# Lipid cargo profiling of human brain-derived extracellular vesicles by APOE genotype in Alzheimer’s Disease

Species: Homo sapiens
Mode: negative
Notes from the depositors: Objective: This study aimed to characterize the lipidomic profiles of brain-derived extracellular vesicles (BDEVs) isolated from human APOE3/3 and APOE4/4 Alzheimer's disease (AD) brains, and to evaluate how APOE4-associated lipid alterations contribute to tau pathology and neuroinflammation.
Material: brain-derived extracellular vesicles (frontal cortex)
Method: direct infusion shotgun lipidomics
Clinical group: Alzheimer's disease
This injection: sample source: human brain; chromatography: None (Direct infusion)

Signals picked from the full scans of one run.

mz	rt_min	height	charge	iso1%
574.480	1.14	1.1e5	-	-
710.624	1.14	6.2e4	-	-
565.440	1.14	5.0e4	-	-
807.553	1.15	5.5e4	-	-
752.561	1.17	5.0e4	-	-
930.638	1.17	4.4e4	-	-
700.487	1.17	4.3e4	-	-
634.374	1.18	4.6e4	-	-
560.300	1.19	4.6e4	-	-
899.513	1.19	5.4e4	-	-
700.990	1.20	4.2e4	2	120
659.540	1.24	4.9e4	-	-
930.638	1.24	4.2e4	-	-
749.998	1.25	5.3e4	-	-
809.534	1.25	4.5e4	-	-
947.516	1.25	4.3e4	-	-
636.389	1.25	4.2e4	-	-
763.571	1.26	4.6e4	-	-
588.332	1.26	4.2e4	-	-
842.520	1.26	5.7e4	1	62
793.560	1.26	5.0e4	-	-
674.369	1.26	4.2e4	-	-
575.483	1.27	5.4e4	-	-
899.532	1.31	6.0e4	-	-
622.338	1.31	4.3e4	-	-
591.405	1.32	4.8e4	-	-
810.495	1.32	4.7e4	-	-
783.539	1.32	4.3e4	-	-
845.613	1.32	4.2e4	-	-
886.512	1.33	5.3e4	-	-
780.534	1.33	4.5e4	-	-
709.443	1.33	4.4e4	-	-
854.557	1.33	4.2e4	-	-
600.497	1.33	1.7e5	-	-
746.514	1.33	4.7e4	-	-
826.562	1.35	1.0e5	-	-
842.520	1.35	4.2e4	-	-
828.505	1.37	4.9e4	-	-
648.354	1.39	5.6e4	-	-
669.364	1.39	4.5e4	-	-
756.557	1.40	6.0e4	-	-
678.436	1.40	4.3e4	-	-
947.516	1.40	5.2e4	-	-
830.556	1.40	5.0e4	-	-
765.529	1.40	4.8e4	-	-
664.349	1.40	4.6e4	-	-
976.933	1.40	4.2e4	-	-
790.538	1.41	6.7e4	-	-
797.568	1.41	5.6e4	-	-
778.519	1.41	5.4e4	-	-
729.529	1.41	4.8e4	-	-
902.547	1.42	8.7e4	-	-
914.542	1.43	5.6e4	-	-
573.016	1.44	8.6e4	-	-
826.562	1.44	8.4e4	-	-
745.561	1.44	7.3e4	-	-
861.664	1.44	5.2e4	-	-
725.478	1.45	6.7e4	-	-
935.551	1.45	5.0e4	-	-
818.551	1.45	4.2e4	-	-
638.369	1.46	4.9e4	-	-
922.659	1.47	4.5e4	-	-
686.605	1.48	5.4e4	-	-
877.675	1.48	5.3e4	-	-
821.633	1.48	5.1e4	-	-
850.638	1.48	5.0e4	-	-
581.330	1.49	6.6e4	-	-
739.535	1.49	5.8e4	-	-
678.364	1.49	4.9e4	-	-
794.571	1.50	6.3e4	-	-
620.358	1.50	4.8e4	-	-
886.511	1.50	4.7e4	-	-
911.568	1.51	7.6e4	1	51
873.680	1.51	4.6e4	-	-
897.571	1.51	4.3e4	-	-
703.522	1.51	4.3e4	-	-
828.505	1.52	4.9e4	-	-
842.551	1.52	4.5e4	-	-
797.519	1.53	5.8e4	-	-
888.568	1.53	1.4e5	-	-
668.577	1.53	5.2e4	-	-
631.546	1.54	9.5e4	-	-
901.629	1.54	4.8e4	-	-
631.510	1.54	4.4e4	-	-
681.580	1.56	6.4e4	-	-
842.521	1.56	5.1e4	-	-
647.467	1.56	4.5e4	-	-
744.520	1.57	1.5e5	-	-
728.527	1.57	9.1e4	1	44
773.555	1.57	7.4e4	-	-
559.288	1.57	6.2e4	-	-
674.369	1.57	5.4e4	-	-
949.568	1.58	9.7e4	-	-
872.568	1.58	6.8e4	-	-
690.364	1.58	4.6e4	-	-
716.416	1.58	4.4e4	-	-
931.521	1.59	2.3e5	-	-
723.481	1.59	1.5e5	-	-
826.562	1.59	9.4e4	-	-
830.520	1.59	7.1e4	-	-
751.006	1.59	5.6e4	-	-
966.567	1.59	4.9e4	-	-
934.541	1.60	1.1e5	-	-
877.675	1.60	4.6e4	-	-
846.532	1.60	4.6e4	-	-
634.374	1.60	4.5e4	-	-
664.385	1.60	5.8e4	-	-
648.390	1.60	4.3e4	-	-
634.338	1.61	7.9e4	-	-
915.527	1.62	5.3e4	-	-
709.443	1.62	4.5e4	-	-
621.358	1.64	5.0e4	-	-
654.306	1.64	4.3e4	-	-
779.545	1.65	9.5e4	-	-
806.573	1.65	6.0e4	-	-
814.599	1.65	5.0e4	-	-
854.557	1.65	4.8e4	-	-
835.628	1.65	4.7e4	-	-
876.939	1.65	4.6e4	-	-
643.556	1.66	4.4e4	-	-
904.558	1.67	5.1e4	-	-
912.490	1.67	4.4e4	-	-
827.524	1.67	4.1e4	-	-
743.489	1.68	6.0e4	-	-
950.571	1.68	5.4e4	-	-
588.332	1.68	4.9e4	-	-
848.546	1.69	7.0e5	-	-
808.552	1.69	6.2e5	-	-
857.521	1.69	6.0e5	-	-
758.536	1.69	4.6e5	-	-
802.562	1.69	4.2e5	-	-
822.531	1.69	2.0e5	-	-
772.552	1.69	1.9e5	-	-
738.503	1.69	1.8e5	-	-
917.543	1.69	1.3e5	-	-
845.539	1.69	1.1e5	-	-
808.514	1.69	1.1e5	-	-
745.505	1.69	1.1e5	-	-
826.490	1.69	9.4e4	-	-
949.532	1.69	9.1e4	1	79
641.352	1.69	8.7e4	-	-
870.552	1.69	8.5e4	1	62
856.500	1.69	7.5e4	-	-
914.506	1.69	6.4e4	-	-
676.385	1.69	6.4e4	-	-
756.557	1.69	6.4e4	-	-
869.539	1.69	5.7e4	-	-
802.542	1.69	5.6e4	-	-
788.584	1.69	4.9e4	-	-
716.416	1.69	4.8e4	-	-
559.143	1.69	4.4e4	-	-
565.335	1.69	4.2e4	-	-
747.520	1.70	6.6e5	-	-
800.547	1.70	4.5e5	-	-
773.536	1.70	3.9e5	-	-
825.550	1.70	3.6e5	1	26
909.552	1.70	3.1e5	1	57
673.483	1.70	2.9e5	-	-
861.552	1.70	2.5e5	-	-
724.990	1.70	2.3e5	-	-
866.594	1.70	2.0e5	-	-
754.541	1.70	1.6e5	-	-
810.568	1.70	1.4e5	-	-
778.541	1.70	1.4e5	-	-
833.521	1.70	1.3e5	-	-
880.500	1.70	1.2e5	1	51
898.511	1.70	1.2e5	-	-
819.522	1.70	1.1e5	-	-
900.528	1.70	1.0e5	-	-
619.919	1.70	1.0e5	-	-
723.499	1.70	9.8e4	-	-
819.539	1.70	9.0e4	-	-
930.537	1.70	8.0e4	-	-
818.583	1.70	7.9e4	-	-
678.400	1.70	6.5e4	-	-
788.509	1.70	6.3e4	-	-
751.005	1.70	6.2e4	2	98
710.472	1.70	5.9e4	-	-
783.539	1.70	5.7e4	-	-
935.552	1.70	5.6e4	-	-
818.521	1.70	5.0e4	-	-
659.540	1.70	4.7e4	-	-
874.511	1.70	4.7e4	-	-
565.047	1.71	1.2e5	-	-
711.982	1.71	1.0e5	-	-
821.537	1.71	1.0e5	-	-
760.553	1.71	9.1e4	-	-
749.998	1.71	6.1e4	-	-
654.364	1.71	6.0e4	-	-
843.522	1.71	5.4e4	-	-
829.582	1.71	4.9e4	-	-
874.547	1.73	4.2e4	-	-
852.578	1.74	2.2e5	1	59
775.535	1.74	2.0e5	-	-
696.608	1.74	1.2e5	-	-
627.477	1.74	6.9e4	-	-
911.567	1.74	6.8e4	-	-
575.483	1.74	6.1e4	-	-
653.494	1.74	5.9e4	-	-
830.594	1.74	5.8e4	-	-
741.490	1.74	5.0e4	-	-
559.954	1.74	5.0e4	-	-
606.380	1.74	4.7e4	-	-
794.604	1.74	4.5e4	-	-
787.535	1.74	1.1e6	-	-
784.552	1.74	6.8e5	1	47
824.547	1.74	6.1e5	-	-
701.514	1.74	5.8e5	1	48
849.550	1.74	4.2e5	1	33
883.537	1.74	4.1e5	1	57
832.552	1.74	4.0e5	1	50
837.550	1.74	3.5e5	-	-
847.555	1.74	3.2e5	-	-
858.524	1.74	3.1e5	-	-
836.582	1.74	2.8e5	1	57
809.555	1.74	2.8e5	-	-
892.536	1.74	2.6e5	1	57
806.534	1.74	2.5e5	1	49
640.348	1.74	2.4e5	-	-
699.499	1.74	2.4e5	-	-
693.473	1.74	2.2e5	1	45
801.550	1.74	2.1e5	-	-
888.568	1.74	2.1e5	1	28
759.539	1.74	2.1e5	-	-
842.594	1.74	1.9e5	-	-
844.537	1.74	1.9e5	-	-
771.520	1.74	1.7e5	1	55
818.535	1.74	1.7e5	-	-
656.577	1.74	1.6e5	-	-
932.525	1.74	1.6e5	-	-
862.556	1.74	1.4e5	-	-
809.519	1.74	1.3e5	-	-
749.537	1.74	1.3e5	-	-
796.517	1.74	1.2e5	1	42
804.520	1.74	1.2e5	1	59
674.486	1.74	1.2e5	-	-
887.613	1.74	1.2e5	-	-
757.504	1.74	1.1e5	-	-
782.536	1.74	9.9e4	-	-
769.505	1.74	9.4e4	-	-
721.505	1.74	9.0e4	-	-
902.607	1.74	8.6e4	-	-
874.610	1.74	8.4e4	-	-
881.522	1.74	8.3e4	-	-
916.523	1.74	8.3e4	-	-
918.665	1.74	7.9e4	-	-
862.611	1.74	7.4e4	-	-
868.610	1.74	7.1e4	-	-
813.586	1.74	6.9e4	-	-
692.380	1.74	6.8e4	-	-
670.593	1.74	5.7e4	-	-
591.404	1.74	5.1e4	-	-
846.661	1.74	4.8e4	-	-
664.349	1.74	4.6e4	-	-
678.437	1.74	4.4e4	-	-
729.385	1.74	4.4e4	-	-
682.395	1.74	4.2e4	-	-
823.534	1.75	1.1e5	-	-
830.556	1.75	6.4e4	-	-
678.364	1.75	6.0e4	-	-
648.353	1.75	5.9e4	-	-
559.288	1.75	5.0e4	-	-
845.613	1.75	5.0e4	-	-
896.495	1.76	4.5e4	-	-
797.535	1.78	9.3e4	-	-
760.950	1.78	5.3e4	-	-
854.557	1.78	5.3e4	-	-
823.569	1.78	4.3e4	-	-
811.534	1.79	4.8e5	-	-
834.567	1.79	2.6e5	-	-
786.569	1.79	2.1e5	-	-
700.502	1.79	9.1e4	-	-
811.571	1.79	8.7e4	-	-
898.546	1.79	7.5e4	-	-
725.514	1.79	5.2e4	-	-
710.473	1.79	5.2e4	-	-
815.529	1.79	4.9e4	-	-
807.554	1.79	4.9e4	-	-
778.518	1.80	6.0e4	-	-
810.947	1.80	4.2e4	-	-
892.647	1.81	8.3e4	-	-
772.523	1.81	5.9e4	-	-
588.332	1.81	5.1e4	-	-
664.385	1.81	5.0e4	-	-
759.520	1.82	2.3e5	-	-
727.510	1.82	2.3e5	-	-
780.519	1.82	1.8e5	1	47
835.571	1.82	1.3e5	-	-
826.562	1.82	1.1e5	-	-
850.561	1.82	1.1e5	-	-
701.998	1.82	8.0e4	-	-
827.494	1.82	7.1e4	-	-
745.524	1.82	6.5e4	-	-
899.532	1.82	6.1e4	-	-
788.583	1.82	5.1e4	-	-
674.369	1.82	4.9e4	-	-
678.437	1.82	4.6e4	-	-
758.502	1.82	4.5e4	-	-
748.502	1.83	1.1e5	-	-
842.520	1.83	6.1e4	-	-
710.974	1.83	5.7e4	-	-
810.495	1.83	5.1e4	-	-
559.143	1.83	4.3e4	-	-
736.488	1.84	1.1e5	-	-
776.438	1.84	5.1e4	-	-
816.505	1.84	4.6e4	-	-
870.625	1.84	4.5e4	-	-
930.638	1.84	4.4e4	-	-
737.496	1.85	1.7e5	-	-
711.480	1.85	1.1e5	-	-
892.933	1.85	4.3e4	-	-
728.013	1.86	1.5e5	-	-
877.511	1.86	7.6e4	-	-
860.567	1.86	6.9e4	-	-
889.674	1.86	4.7e4	-	-
776.525	1.86	4.3e4	-	-
859.536	1.87	1.1e5	1	72
740.013	1.87	9.6e4	-	-
581.330	1.87	6.9e4	-	-
743.489	1.87	4.4e4	-	-
785.519	1.87	4.4e4	-	-
682.395	1.87	4.3e4	-	-
922.659	1.87	4.2e4	-	-
774.530	1.88	3.8e5	-	-
841.582	1.88	1.5e5	-	-
850.561	1.88	1.2e5	1	69
865.505	1.88	9.6e4	-	-
918.545	1.88	8.0e4	-	-
678.400	1.88	7.1e4	-	-
736.407	1.88	6.9e4	-	-
799.534	1.88	6.1e4	-	-
940.832	1.88	5.6e4	-	-
947.516	1.88	5.1e4	-	-
700.990	1.88	4.5e4	-	-
871.556	1.88	4.4e4	-	-
632.358	1.88	4.4e4	-	-
729.529	1.88	4.3e4	-	-
815.566	1.88	4.0e5	-	-
803.566	1.88	2.3e5	-	-
911.568	1.88	1.0e5	-	-
843.598	1.88	1.0e5	-	-
896.568	1.88	9.5e4	-	-
795.520	1.88	9.3e4	-	-
838.597	1.88	8.1e4	-	-
828.579	1.88	7.3e4	-	-
637.356	1.88	7.3e4	-	-
740.985	1.88	4.9e4	-	-
734.500	1.88	4.6e4	-	-
794.604	1.91	4.5e4	-	-
915.646	1.92	5.2e4	-	-
618.342	1.94	4.7e4	-	-
812.583	1.94	1.1e5	-	-
749.495	1.94	6.7e4	-	-
981.558	1.94	5.8e4	-	-
899.513	1.94	5.7e4	-	-
742.335	1.94	4.9e4	-	-
810.495	1.94	4.2e4	-	-
825.581	1.95	4.8e4	-	-
729.546	1.95	4.4e4	-	-
798.566	1.95	4.2e4	-	-
918.671	1.97	7.8e4	-	-
865.657	1.97	5.8e4	-	-
774.546	1.97	5.1e4	-	-
821.633	1.97	4.8e4	-	-
746.512	1.97	4.2e4	-	-
845.568	1.98	4.2e4	-	-
710.473	1.99	5.8e4	-	-
776.439	1.99	4.3e4	-	-
910.941	1.99	4.2e4	-	-
877.676	1.99	4.2e4	-	-
761.518	2.00	3.2e5	-	-
747.500	2.00	2.2e5	-	-
739.006	2.00	1.7e5	-	-
850.526	2.00	1.2e5	-	-
844.611	2.00	1.0e5	-	-
671.467	2.00	6.2e4	-	-
662.369	2.00	6.0e4	-	-
608.322	2.00	5.7e4	-	-
828.505	2.00	5.5e4	-	-
830.594	2.00	5.4e4	-	-
871.537	2.00	4.8e4	-	-
814.599	2.00	4.7e4	-	-
697.612	2.00	4.5e4	-	-
669.364	2.00	4.3e4	-	-
647.467	2.00	4.3e4	-	-
882.515	2.01	1.2e5	-	-
830.520	2.01	6.1e4	-	-
934.945	2.01	6.0e4	-	-
935.673	2.01	4.4e4	-	-
832.517	2.02	7.4e4	-	-
700.990	2.02	5.1e4	-	-
886.511	2.03	5.7e4	-	-
935.552	2.03	4.8e4	-	-
742.500	2.03	4.7e4	-	-
770.954	2.03	4.5e4	-	-
892.933	2.03	4.2e4	-	-
860.534	2.04	5.7e4	-	-
664.349	2.04	4.3e4	-	-
682.395	2.05	4.6e4	-	-
701.998	2.05	4.5e4	-	-
